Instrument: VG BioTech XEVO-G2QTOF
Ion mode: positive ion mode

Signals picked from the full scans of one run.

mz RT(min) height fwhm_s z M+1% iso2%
438.050 12.77 4.4e2 1 - - -
221.997 12.77 4.1e2 1 - - -
228.010 12.77 4.1e2 1 - - -
127.967 12.77 4.0e2 1 - - -
101.964 12.77 3.7e2 1 - - -
497.232 12.77 2.8e2 1 - - -
94.546 12.78 5.5e2 1 - - -
98.960 12.78 5.3e2 0 - - -
172.987 12.78 5.2e2 1 - - -
257.941 12.78 4.8e2 0 - - -
92.502 12.78 4.6e2 1 - - -
147.074 12.78 4.2e2 1 - - -
132.035 12.78 3.4e2 1 - - -
204.088 12.78 3.0e2 1 - - -
393.059 12.78 7.1e2 1 - - -
99.512 12.78 5.5e2 1 - - -
180.003 12.78 5.4e2 1 - - -
136.062 12.78 4.8e2 1 - - -
116.072 12.78 4.0e2 1 - - -
219.025 12.78 3.9e2 1 - - -
335.072 12.78 3.5e2 1 - - -
118.087 12.78 3.1e2 1 - - -
191.019 12.78 2.9e2 1 - - -
132.102 12.78 2.8e2 1 - - -
145.049 12.78 7.4e2 1 - - -
176.011 12.78 6.4e2 1 - - -
218.983 12.78 3.4e2 2 - - -
345.925 12.78 3.0e2 1 - - -
138.968 12.78 2.9e2 1 - - -
355.099 12.78 2.8e2 2 - - -
138.055 12.78 6.0e2 1 - - -
236.991 12.78 5.5e2 2 - - -
449.107 12.78 5.2e2 1 - - -
85.028 12.78 4.5e2 1 - - -
290.058 12.78 4.1e2 1 - - -
238.984 12.78 4.0e2 1 - - -
225.987 12.78 3.4e2 1 - - -
344.926 12.78 3.2e2 1 - - -
353.086 12.78 3.2e2 1 - - -
648.212 12.78 2.8e2 1 - - -
